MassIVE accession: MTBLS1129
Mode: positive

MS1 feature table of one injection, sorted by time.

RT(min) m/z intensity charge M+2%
1.90 739.372 2.4e3 - -
1.90 263.071 1.6e4 1 -
1.90 654.097 8.1e3 1 -
1.90 738.377 5.7e3 - -
1.90 310.175 4.3e3 - -
1.90 486.284 2.9e3 2 -
1.90 487.038 2.3e3 - -
1.91 267.029 1.4e4 - -
1.91 333.991 1.3e4 - -
1.91 204.034 8.6e3 1 -
1.91 188.067 7.5e3 - -
1.91 234.059 7.1e3 - -
1.91 572.137 5.8e3 - -
1.91 245.061 5.0e3 - -
1.91 272.021 4.8e3 - -
1.91 352.000 4.1e3 - -
1.91 247.128 3.9e3 - -
1.91 692.043 2.6e3 - -
1.91 467.079 2.3e3 - -
1.91 346.527 2.3e3 - -
1.91 410.017 2.3e3 - -
1.91 120.336 1.5e4 - -
1.91 102.046 1.2e4 - -
1.91 91.054 1.1e4 1 -
1.91 119.072 9.2e3 - -
1.91 302.001 7.8e3 - -
1.91 453.067 6.1e3 - -
1.91 93.069 6.1e3 - -
1.91 77.038 5.7e3 - -
1.91 621.331 5.5e3 1 -
1.91 391.094 4.8e3 - -
1.91 117.057 3.3e3 - -
1.91 210.050 2.8e3 - -
1.91 377.049 2.8e3 1 -
1.91 393.031 2.6e3 - -
1.91 534.188 2.5e3 - -
1.91 651.346 2.4e3 - -
1.91 107.048 2.3e3 - -
1.92 550.118 6.2e3 1 -
1.92 458.570 3.3e3 - -
1.92 491.584 2.8e3 - -
1.92 439.596 5.7e3 - -
1.92 294.537 3.1e3 - -
1.93 573.143 9.2e3 - -
1.93 589.138 8.1e3 1 -
1.93 314.047 3.9e3 2 -
1.93 476.038 3.2e3 - -
1.93 306.050 1.0e4 - -
1.93 462.101 6.0e3 - -
1.93 315.054 3.1e3 2 -
1.93 381.860 2.8e3 3 -
1.93 459.067 2.7e3 - -
1.93 287.076 2.6e3 - -
1.94 617.202 1.1e4 1 -
1.94 298.115 8.0e3 - -
1.94 329.208 3.4e3 - -
1.94 572.286 3.0e3 2 -
1.94 329.456 2.3e3 - -
1.94 472.278 2.3e3 2 -
1.94 244.165 4.1e3 - -
1.94 357.245 2.8e3 - -
1.94 329.200 2.5e3 - -
1.94 468.069 2.3e3 2 -
1.95 236.073 6.3e3 - -
1.95 483.271 3.3e3 2 -
1.95 441.215 2.8e3 - -
1.95 587.618 2.7e3 3 -
1.95 443.771 2.6e3 2 -
1.95 255.003 2.6e3 - -
1.95 216.089 2.3e3 - -
1.96 440.967 3.2e3 - -
1.96 459.600 3.0e3 2 -
1.96 240.102 1.2e4 1 -
1.96 261.077 7.9e3 - -
1.96 262.083 5.3e3 - -
1.96 401.213 3.8e3 - -
1.96 480.255 3.2e3 - -
1.96 499.116 2.6e3 - -
1.97 271.913 3.0e3 - -
1.97 364.702 2.7e3 - -
1.97 342.165 1.2e4 1 -
1.97 346.964 5.3e3 2 -
1.97 347.214 4.6e3 - -
1.97 275.987 2.3e3 - -
1.98 250.090 8.9e3 - -
1.98 263.596 4.5e3 - -
1.98 306.541 3.1e3 - -
1.98 236.992 2.6e3 - -
1.98 305.085 6.2e3 - -
1.98 328.698 4.6e3 - -
1.99 408.221 5.5e3 2 -
1.99 328.692 4.2e3 - -
1.99 465.706 3.6e3 2 -
1.99 368.720 3.1e3 2 -
1.99 282.119 2.6e3 - -
1.99 368.972 2.3e3 - -
1.99 350.703 2.3e3 2 -
1.99 257.975 1.1e4 - -
1.99 534.216 6.8e3 2 -
1.99 509.219 5.5e3 2 -
1.99 523.227 4.5e3 2 -
1.99 487.238 3.7e3 2 -
1.99 436.254 3.2e3 - -
1.99 443.720 3.0e3 2 -
1.99 545.205 2.5e3 2 -
2.00 275.984 2.3e3 - -
2.00 294.142 2.4e3 - -
2.01 364.873 1.7e4 3 -
2.01 546.804 4.3e3 2 -
2.01 600.346 3.0e3 - -
2.02 188.919 8.5e3 - -
2.02 231.907 8.2e3 - -
2.02 77.039 7.4e3 - -
2.02 151.035 7.2e3 - -
2.02 280.099 6.8e3 - -
2.02 368.847 6.1e3 - -
2.02 375.209 6.0e3 - -
2.02 361.867 2.9e3 - -
2.02 216.950 2.7e3 - -
2.02 282.142 2.7e3 - -
2.02 381.038 2.5e3 - -
2.02 135.119 2.2e3 - -
2.02 185.022 1.4e4 - -
2.02 257.979 1.2e4 - -
2.02 182.985 3.4e3 - -
2.03 236.073 6.1e3 - -
2.03 332.503 3.2e3 3 -
2.03 252.110 2.3e3 - -
2.04 370.730 3.8e3 2 -
2.04 241.995 2.7e3 1 -
2.04 146.029 2.4e3 - -
2.04 326.144 3.5e3 - -
2.04 427.223 3.4e3 - -
2.04 218.974 2.8e3 - -
2.04 315.677 2.6e3 2 -
2.05 257.975 1.2e4 1 18
2.05 118.122 6.8e3 1 -
2.05 275.987 2.5e3 - -
2.05 202.013 6.5e3 - -
2.05 258.133 3.1e3 - -
2.06 277.127 8.5e3 - -
2.06 472.241 6.9e3 1 -
2.06 438.740 5.0e3 2 -
2.06 427.750 2.6e3 2 -
2.07 311.123 2.3e3 - -
2.07 282.903 3.0e3 - -
2.07 572.767 2.6e3 2 -
2.08 295.126 2.7e3 - -
2.08 360.202 5.3e3 3 -
2.09 241.999 2.6e3 - -
2.09 395.902 2.5e3 - -
2.09 318.167 2.3e3 - -
2.09 427.141 4.1e3 1 -
2.10 387.667 2.6e3 2 -
2.10 261.067 2.5e3 - -
2.11 221.656 3.6e3 - -
2.11 396.995 3.0e3 2 -
2.11 239.082 3.0e3 - -
2.11 220.117 1.5e4 - -
2.11 257.975 1.1e4 - -
2.11 195.122 1.0e4 - -
2.11 233.077 7.8e3 - -
2.11 242.100 4.0e3 - -
2.11 201.131 3.6e3 - -
2.11 299.091 2.2e3 - -
2.12 186.035 2.5e3 - -
2.13 398.204 3.0e3 - -
2.13 236.992 2.9e3 - -
2.14 252.071 1.1e4 - -
2.14 239.969 6.6e3 - -
2.15 300.689 2.3e3 2 -
2.15 220.023 6.5e3 - -
2.15 409.171 4.2e3 2 -
2.15 424.196 3.2e3 - -
2.15 406.200 2.8e3 2 -
2.16 247.128 8.2e3 - -
2.16 258.130 2.9e3 - -
2.16 450.263 2.5e3 2 -
2.16 345.249 2.4e3 - -
2.17 431.532 5.8e3 3 -
2.17 635.802 2.8e3 2 -
2.18 243.130 2.8e3 - -
2.18 263.928 2.5e3 - -
2.18 329.196 2.3e3 2 -
2.19 257.979 1.1e4 - -
2.19 408.886 4.0e3 3 -
2.20 207.110 9.3e3 - -
2.20 408.881 3.4e3 3 -
2.20 271.916 3.3e3 - -
2.20 201.042 3.9e3 - -
2.20 389.239 3.6e3 - -
2.22 186.033 2.6e3 - -
2.22 233.159 1.5e4 - -
2.22 337.130 1.1e4 1 -
2.22 389.144 3.2e3 - -
2.22 334.159 3.0e3 - -
2.23 297.168 8.9e3 2 -
2.23 228.100 7.9e3 2 -
2.23 254.135 4.7e3 1 -
2.23 439.227 4.2e3 1 -
